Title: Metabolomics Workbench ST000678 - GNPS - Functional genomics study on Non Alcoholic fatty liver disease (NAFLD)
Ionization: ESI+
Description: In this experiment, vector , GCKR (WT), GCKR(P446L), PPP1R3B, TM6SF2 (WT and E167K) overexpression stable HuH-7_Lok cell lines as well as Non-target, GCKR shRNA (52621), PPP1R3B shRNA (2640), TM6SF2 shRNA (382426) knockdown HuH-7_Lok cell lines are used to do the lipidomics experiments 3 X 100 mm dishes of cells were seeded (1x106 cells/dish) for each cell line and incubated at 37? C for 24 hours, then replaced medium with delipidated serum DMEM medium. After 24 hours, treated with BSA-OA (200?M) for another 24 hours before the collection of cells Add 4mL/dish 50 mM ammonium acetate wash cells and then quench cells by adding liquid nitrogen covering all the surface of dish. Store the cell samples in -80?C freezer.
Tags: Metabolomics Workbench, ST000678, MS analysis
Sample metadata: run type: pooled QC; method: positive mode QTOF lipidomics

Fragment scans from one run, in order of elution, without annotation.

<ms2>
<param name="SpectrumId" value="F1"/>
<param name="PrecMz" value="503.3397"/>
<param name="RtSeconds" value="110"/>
<mzs>59.064 88.113 122.070 126.040 225.200 340.292 359.203 382.278 406.359 423.373 442.241 443.165 444.257 459.182 459.255 460.247 460.270 486.280 486.333 486.358 503.340</mzs>
<intensities>2 2 26 2 1 7 1 25 2 2 8 1 1 2 2 25 8 6 4 3 100</intensities>
</ms2>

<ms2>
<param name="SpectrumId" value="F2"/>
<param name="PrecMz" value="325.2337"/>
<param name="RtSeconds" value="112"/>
<mzs>88.116 105.068 149.021 150.026 157.106 192.093 202.087 203.081 205.088 206.082 219.118 220.085 221.099 223.111 229.095 242.954 247.119 266.185 279.155 280.108 280.166 283.169 284.173 284.284 307.171 307.265 308.270 309.203</mzs>
<intensities>54 26 31 73 18 55 21 36 26 16 51 83 42 90 39 23 23 36 24 18 100 86 25 25 54 26 26 26</intensities>
</ms2>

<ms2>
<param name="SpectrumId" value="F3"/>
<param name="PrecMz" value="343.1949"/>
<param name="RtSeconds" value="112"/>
<mzs>105.033 111.006 133.065 139.001 157.010 163.068 163.078 183.075 205.109 207.080 213.067 215.086 221.094 223.106 229.109 241.980 269.135 269.150 297.310 301.130 301.145 302.143 325.160 325.227 326.315 343.195</mzs>
<intensities>3 3 2 13 9 3 6 4 2 8 8 2 4 5 3 3 2 3 2 4 5 54 14 2 2 100</intensities>
</ms2>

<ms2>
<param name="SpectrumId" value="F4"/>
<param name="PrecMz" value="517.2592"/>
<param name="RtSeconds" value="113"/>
<mzs>59.062 86.092 102.121 103.087 119.084 122.073 133.061 227.121 237.173 307.110 396.295 397.160 397.188 457.202 457.279 458.257 458.302 482.362 500.262 500.374 517.264</mzs>
<intensities>9 2 2 2 19 1 7 2 3 6 2 4 1 8 3 3 27 5 11 7 100</intensities>
</ms2>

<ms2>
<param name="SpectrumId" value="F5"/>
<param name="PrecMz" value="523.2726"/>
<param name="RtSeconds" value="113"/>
<mzs>59.061 104.107 184.072 185.077 235.145 463.270 505.343 521.708 523.271</mzs>
<intensities>16 2 9 3 1 1 4 1 100</intensities>
</ms2>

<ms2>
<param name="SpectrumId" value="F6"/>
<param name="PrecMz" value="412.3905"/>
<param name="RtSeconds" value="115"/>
<mzs>59.063 88.110 228.199 324.324 352.311 354.337 412.385</mzs>
<intensities>38 2 2 2 6 2 100</intensities>
</ms2>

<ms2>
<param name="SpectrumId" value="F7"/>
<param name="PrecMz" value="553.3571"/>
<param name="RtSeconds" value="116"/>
<mzs>88.115 122.070 126.045 371.220 432.294 471.360 477.229 493.172 495.241 553.352</mzs>
<intensities>3 15 1 1 22 1 1 1 1 100</intensities>
</ms2>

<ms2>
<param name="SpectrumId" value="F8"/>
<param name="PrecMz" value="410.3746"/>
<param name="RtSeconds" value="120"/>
<mzs>59.063 88.117 132.135 132.147 149.021 341.176 352.321 369.223 375.258 393.225 393.297 393.316 393.381 410.372</mzs>
<intensities>29 1 2 1 1 1 1 1 1 2 3 1 1 100</intensities>
</ms2>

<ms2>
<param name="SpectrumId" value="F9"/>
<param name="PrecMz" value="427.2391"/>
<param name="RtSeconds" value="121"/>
<mzs>59.063 189.011 245.156 275.160 293.179 301.146 307.191 334.077 367.214 409.305 410.186 410.356 427.241</mzs>
<intensities>5 2 2 2 46 5 21 3 14 3 2 3 100</intensities>
</ms2>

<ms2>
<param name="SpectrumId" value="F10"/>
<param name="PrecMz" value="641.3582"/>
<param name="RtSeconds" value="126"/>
<mzs>111.091 531.266 641.360</mzs>
<intensities>76 9 100</intensities>
</ms2>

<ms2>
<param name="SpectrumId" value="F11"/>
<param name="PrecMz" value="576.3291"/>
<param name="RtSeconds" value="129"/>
<mzs>88.113 119.085 133.065 235.149 263.128 307.119 397.201 411.183 531.275 576.332</mzs>
<intensities>6 17 3 2 8 2 8 4 50 100</intensities>
</ms2>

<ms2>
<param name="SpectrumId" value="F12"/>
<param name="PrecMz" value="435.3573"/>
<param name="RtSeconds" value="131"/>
<mzs>59.063 95.086 147.118 169.026 229.002 247.249 287.199 293.179 322.032 323.034 352.176 352.194 352.210 353.261 353.321 353.333 371.336 374.932 375.217 375.239 377.118 379.096 381.313 399.327 400.331 417.337 418.225 418.337</mzs>
<intensities>97 5 6 10 11 9 5 6 5 8 6 9 13 11 18 7 22 7 8 8 14 11 29 70 12 100 5 14</intensities>
</ms2>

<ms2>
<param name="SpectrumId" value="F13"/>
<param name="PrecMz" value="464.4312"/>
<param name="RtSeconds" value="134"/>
<mzs>59.064 88.114 95.085 149.011 149.044 171.137 205.122 207.983 281.052 282.057 292.300 303.189 303.235 321.239 321.258 345.185 363.212 404.204 404.243 423.263 423.323 431.092 446.215 447.108 447.128 447.275 447.311 464.430</mzs>
<intensities>6 36 1 2 5 21 2 7 13 4 13 4 34 3 5 5 5 3 6 6 12 5 5 5 1 6 16 100</intensities>
</ms2>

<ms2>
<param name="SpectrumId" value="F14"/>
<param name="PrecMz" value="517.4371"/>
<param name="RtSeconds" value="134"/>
<mzs>59.064 122.066 122.075 218.109 261.115 369.183 396.307 397.175 400.322 405.125 415.197 420.375 437.206 457.165 457.187 457.250 459.182 459.211 461.173 482.369 500.383 517.436</mzs>
<intensities>28 1 3 4 2 4 1 3 1 6 3 12 3 1 8 4 5 6 4 3 6 100</intensities>
</ms2>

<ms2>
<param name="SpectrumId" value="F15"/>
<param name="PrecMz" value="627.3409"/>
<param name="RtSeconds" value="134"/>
<mzs>97.076 219.167 219.182 220.177 301.138 301.152 301.221 349.244 507.223 567.271 569.219 610.278 610.356 610.391 627.345</mzs>
<intensities>26 3 6 5 15 7 3 1 9 8 2 8 12 8 100</intensities>
</ms2>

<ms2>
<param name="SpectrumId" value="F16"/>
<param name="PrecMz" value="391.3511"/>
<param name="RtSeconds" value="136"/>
<mzs>59.062 71.087 149.023 167.033 279.162 391.354</mzs>
<intensities>17 4 100 16 11 38</intensities>
</ms2>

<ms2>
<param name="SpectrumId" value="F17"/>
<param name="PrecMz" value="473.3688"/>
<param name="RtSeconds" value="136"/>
<mzs>59.063 295.194 312.171 313.212 342.379 353.156 353.231 353.248 354.229 355.213 355.232 377.204 413.194 413.224 413.262 413.290 415.329</mzs>
<intensities>98 100 11 6 13 59 17 16 9 23 14 20 15 10 59 25 7</intensities>
</ms2>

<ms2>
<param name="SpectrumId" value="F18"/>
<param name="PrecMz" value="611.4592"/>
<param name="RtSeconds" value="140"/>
<mzs>184.071 295.195 313.206 333.159 333.235 355.218 356.068 524.369 551.436 553.261 593.487</mzs>
<intensities>4 85 3 8 3 9 5 21 100 5 4</intensities>
</ms2>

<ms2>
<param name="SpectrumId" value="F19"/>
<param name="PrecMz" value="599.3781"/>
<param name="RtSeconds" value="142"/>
<mzs>107.051 119.083 163.113 217.161 219.174 301.142 308.130 364.184 470.229 473.293 479.219 526.273 526.293 531.269 531.287 539.225 581.525 597.446 599.378</mzs>
<intensities>4 2 4 3 9 2 3 5 40 1 1 1 5 4 2 3 3 1 100</intensities>
</ms2>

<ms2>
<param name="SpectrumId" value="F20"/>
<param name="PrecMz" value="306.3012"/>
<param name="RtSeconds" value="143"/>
<mzs>57.071 71.087 88.112 89.061 107.070 109.106 113.055 288.222 289.276 306.300</mzs>
<intensities>6 3 4 33 94 3 6 3 100 55</intensities>
</ms2>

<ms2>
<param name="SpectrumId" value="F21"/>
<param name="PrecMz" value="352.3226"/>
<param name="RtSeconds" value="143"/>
<mzs>59.065 67.058 74.098 81.070 95.083 121.097 123.115 133.106 137.129 149.023 179.144 207.216 279.082 279.099 289.289 293.132 307.299 317.169 317.234 317.293 334.307 335.296 352.321</mzs>
<intensities>4 2 38 2 2 2 2 2 2 3 2 2 2 2 2 2 3 2 2 4 3 50 100</intensities>
</ms2>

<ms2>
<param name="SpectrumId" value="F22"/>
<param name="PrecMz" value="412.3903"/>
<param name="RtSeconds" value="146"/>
<mzs>57.073 59.063 88.113 100.114 167.146 227.129 310.174 311.264 316.332 321.222 327.223 328.078 352.231 354.214 354.243 371.172 376.319 377.246 394.325 394.361 394.379 395.172 395.217 395.357 412.388</mzs>
<intensities>2 18 4 2 1 4 1 1 3 2 7 2 16 1 5 2 34 8 2 8 4 4 2 1 100</intensities>
</ms2>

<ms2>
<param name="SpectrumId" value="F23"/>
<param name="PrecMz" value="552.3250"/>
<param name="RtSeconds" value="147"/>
<mzs>59.061 88.113 105.111 184.070 185.070 185.085 186.074 205.084 219.174 301.143 310.123 321.214 414.982 455.134 455.157 476.225 476.250 492.193 492.213 492.343 494.236 494.270 516.410 534.286 534.372 535.274 535.434 552.325</mzs>
<intensities>7 14 2 15 2 3 4 2 2 3 2 2 3 3 2 18 3 2 5 4 3 3 4 4 10 3 3 100</intensities>
</ms2>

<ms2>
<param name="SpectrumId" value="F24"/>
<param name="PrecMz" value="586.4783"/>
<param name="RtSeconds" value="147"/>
<mzs>89.059 133.083 179.112 219.177 220.176 221.180 222.184 313.270 350.159 371.230 372.231 373.222 411.308 439.331 492.342 525.228 525.262 526.160 526.225 526.257 526.281 526.308 526.331 569.328 569.357 569.446 569.469 586.477</mzs>
<intensities>2 2 2 11 11 10 3 2 1 5 4 4 2 2 1 1 2 3 3 1 3 2 1 1 3 4 4 100</intensities>
</ms2>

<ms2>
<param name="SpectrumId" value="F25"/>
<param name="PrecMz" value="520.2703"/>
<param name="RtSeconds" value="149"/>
<mzs>133.082 147.020 159.066 165.033 314.284 321.033 357.191 377.097 433.153 433.172 459.189 459.214 459.228 459.242 460.264 462.394 476.409 477.239 479.178 479.204 485.352 485.376 503.233 503.301 503.330 503.362</mzs>
<intensities>4 8 3 5 4 22 8 76 27 10 5 11 5 13 5 7 10 23 10 52 9 13 100 24 9 5</intensities>
</ms2>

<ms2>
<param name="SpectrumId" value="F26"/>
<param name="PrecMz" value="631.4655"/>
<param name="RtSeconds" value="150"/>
<mzs>301.148 313.272 327.228 331.287 332.291 348.309 631.466</mzs>
<intensities>2 1 38 3 3 1 100</intensities>
</ms2>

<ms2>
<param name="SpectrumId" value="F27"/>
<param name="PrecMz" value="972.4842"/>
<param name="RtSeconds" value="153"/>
<mzs>525.180 581.242 637.304 638.311 654.330 655.333 972.478</mzs>
<intensities>4 19 100 14 43 4 27</intensities>
</ms2>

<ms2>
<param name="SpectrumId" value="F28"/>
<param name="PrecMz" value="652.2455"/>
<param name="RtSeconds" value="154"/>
<mzs>184.072 295.194 296.203 321.201 322.204 322.225 579.223 581.228 581.266 635.289 635.344 637.285 637.313 643.302 644.323 645.326</mzs>
<intensities>14 9 8 5 3 3 23 5 5 100 12 6 17 6 3 14</intensities>
</ms2>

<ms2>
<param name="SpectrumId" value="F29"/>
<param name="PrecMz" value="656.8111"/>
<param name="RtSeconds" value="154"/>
<mzs>525.177 526.181 527.183 581.242 582.250 583.249 584.254 637.307 638.309 639.313 640.314 648.304 654.329 656.811</mzs>
<intensities>6 4 11 25 9 38 3 76 4 100 17 4 15 29</intensities>
</ms2>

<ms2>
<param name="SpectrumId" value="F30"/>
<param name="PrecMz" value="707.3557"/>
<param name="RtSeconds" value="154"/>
<mzs>70.049 71.062 184.074 185.078 327.238 625.439 637.315 647.503 654.345 656.768 659.259 659.293 664.302 677.266 707.357</mzs>
<intensities>1 15 4 1 1 2 4 2 1 2 2 5 1 2 100</intensities>
</ms2>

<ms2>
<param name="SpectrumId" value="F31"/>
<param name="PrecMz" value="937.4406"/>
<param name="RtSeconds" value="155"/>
<mzs>301.141 583.388 637.307 638.307 654.324 659.285 937.441</mzs>
<intensities>41 4 7 4 3 99 100</intensities>
</ms2>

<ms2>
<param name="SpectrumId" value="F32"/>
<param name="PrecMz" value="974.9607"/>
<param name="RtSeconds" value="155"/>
<mzs>581.242 637.307 638.311 639.312 640.316 654.332 655.338 659.287 660.289 966.447 974.962</mzs>
<intensities>14 100 14 6 3 21 4 70 8 5 66</intensities>
</ms2>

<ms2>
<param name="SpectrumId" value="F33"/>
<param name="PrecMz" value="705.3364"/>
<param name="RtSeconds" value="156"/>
<mzs>69.047 184.070 637.297 644.313 645.318 654.344 663.311 664.277 664.307 670.472 675.240 703.086 705.345</mzs>
<intensities>10 1 1 2 10 1 2 1 1 1 1 1 100</intensities>
</ms2>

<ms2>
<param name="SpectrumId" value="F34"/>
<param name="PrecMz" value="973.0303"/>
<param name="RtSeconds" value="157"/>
<mzs>525.181 581.243 582.246 637.305 638.310 639.314 654.332 655.336</mzs>
<intensities>3 19 10 100 66 5 39 23</intensities>
</ms2>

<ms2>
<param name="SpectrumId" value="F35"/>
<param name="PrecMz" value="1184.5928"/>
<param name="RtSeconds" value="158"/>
<mzs>397.200 531.274 548.299 637.304 1184.602</mzs>
<intensities>5 100 14 6 52</intensities>
</ms2>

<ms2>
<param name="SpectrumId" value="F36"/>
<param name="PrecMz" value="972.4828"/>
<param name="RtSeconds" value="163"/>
<mzs>581.242 637.306 638.309 654.331 972.483</mzs>
<intensities>15 100 9 30 25</intensities>
</ms2>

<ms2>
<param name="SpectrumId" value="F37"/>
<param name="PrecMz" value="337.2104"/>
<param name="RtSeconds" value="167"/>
<mzs>59.063 279.090 337.214</mzs>
<intensities>100 9 73</intensities>
</ms2>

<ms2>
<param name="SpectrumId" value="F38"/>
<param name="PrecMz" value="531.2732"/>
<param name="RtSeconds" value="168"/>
<mzs>119.086 133.065 235.147 243.101 263.127 307.118 397.200 411.178 531.274</mzs>
<intensities>46 9 3 2 9 5 12 10 100</intensities>
</ms2>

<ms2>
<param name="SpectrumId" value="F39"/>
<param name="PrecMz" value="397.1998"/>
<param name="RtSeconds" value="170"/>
<mzs>59.061 69.032 119.026 119.085 127.090 133.064 135.079 145.103 161.091 179.110 189.158 207.097 209.077 211.090 237.151 257.191 263.126 277.079 282.149 285.170 296.173 310.217 337.187 337.285 339.209 379.305 379.336 397.199</mzs>
<intensities>1 1 3 40 2 8 3 2 1 1 2 2 3 1 2 2 28 1 2 1 3 2 1 3 3 5 5 100</intensities>
</ms2>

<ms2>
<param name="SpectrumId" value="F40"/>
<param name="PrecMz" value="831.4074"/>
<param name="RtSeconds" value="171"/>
<mzs>301.144 553.255 813.526 831.408</mzs>
<intensities>6 100 4 32</intensities>
</ms2>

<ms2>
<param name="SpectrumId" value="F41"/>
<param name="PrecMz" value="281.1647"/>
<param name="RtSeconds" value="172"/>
<mzs>121.027 149.023 150.027 151.028 206.088 207.094 239.147 281.166</mzs>
<intensities>4 57 84 100 9 14 3 42</intensities>
</ms2>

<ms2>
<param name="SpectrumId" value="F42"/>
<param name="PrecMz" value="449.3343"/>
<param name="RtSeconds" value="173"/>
<mzs>59.062 171.128 171.145 250.086 348.221 348.240 363.306 411.241 414.318 432.327 449.336</mzs>
<intensities>43 3 3 2 9 10 2 2 4 3 100</intensities>
</ms2>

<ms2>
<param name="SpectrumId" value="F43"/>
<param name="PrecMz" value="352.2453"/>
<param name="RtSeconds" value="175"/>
<mzs>59.066 74.097 115.081 127.082 180.099 239.144 251.102 251.140 279.103 335.286</mzs>
<intensities>7 100 5 6 7 8 8 14 17 14</intensities>
</ms2>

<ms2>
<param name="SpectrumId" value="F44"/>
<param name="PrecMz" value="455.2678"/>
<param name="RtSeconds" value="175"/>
<mzs>321.209 335.224 395.250 414.270 455.267</mzs>
<intensities>100 4 24 5 67</intensities>
</ms2>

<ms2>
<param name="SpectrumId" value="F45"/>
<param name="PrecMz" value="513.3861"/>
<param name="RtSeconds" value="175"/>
<mzs>89.062 102.066 133.087 156.961 177.111 197.116 221.138 265.158 321.214 339.224 379.179 379.295 395.244 453.180 453.201 455.282 478.231 503.299 504.869 504.914 513.390</mzs>
<intensities>6 4 8 2 10 2 1 2 13 4 24 16 5 2 40 4 3 3 36 4 100</intensities>
</ms2>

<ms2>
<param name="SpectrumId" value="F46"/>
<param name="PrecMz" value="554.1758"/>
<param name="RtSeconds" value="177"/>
<mzs>207.031 223.064 266.997 281.052 297.081 355.070 371.100 420.188 519.140 537.151 537.436 554.177</mzs>
<intensities>8 20 14 16 5 55 100 4 5 9 9 24</intensities>
</ms2>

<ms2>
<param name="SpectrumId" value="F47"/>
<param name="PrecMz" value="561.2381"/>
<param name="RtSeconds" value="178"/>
<mzs>88.114 283.122 427.239 469.222 501.215 503.250 526.409 544.398 561.238</mzs>
<intensities>1 1 1 1 1 1 1 1 100</intensities>
</ms2>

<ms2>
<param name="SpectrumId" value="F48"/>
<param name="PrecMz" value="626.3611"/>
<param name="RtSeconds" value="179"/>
<mzs>88.113 104.107 184.075 348.280 348.336 502.197 566.284 609.419 626.360</mzs>
<intensities>13 1 2 1 1 2 1 1 100</intensities>
</ms2>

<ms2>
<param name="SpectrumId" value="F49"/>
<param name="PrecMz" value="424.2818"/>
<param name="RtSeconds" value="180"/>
<mzs>96.994 219.217 236.142 237.148 239.143 252.128 266.156 297.265 310.131 310.145 315.263 323.229 383.228 407.326 407.362 422.261 424.281</mzs>
<intensities>3 2 2 30 3 2 8 1 1 3 6 5 1 10 1 5 100</intensities>
</ms2>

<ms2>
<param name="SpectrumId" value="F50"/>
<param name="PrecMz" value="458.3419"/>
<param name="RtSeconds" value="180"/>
<mzs>59.061 88.111 147.082 149.137 153.012 219.166 291.224 299.165 315.188 331.267 355.944 423.321 423.346 423.378 440.422 441.324 458.345</mzs>
<intensities>7 14 4 5 20 7 8 10 18 5 8 28 3 3 3 70 100</intensities>
</ms2>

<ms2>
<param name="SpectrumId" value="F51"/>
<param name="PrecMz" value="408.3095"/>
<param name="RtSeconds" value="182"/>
<mzs>81.018 94.027 149.022 150.088 164.103 178.120 192.134 206.151 220.165 221.174 222.183 248.160 250.176 266.173 362.299 391.285 406.290 408.308</mzs>
<intensities>9 4 17 3 5 5 5 6 5 56 4 5 82 29 19 10 20 100</intensities>
</ms2>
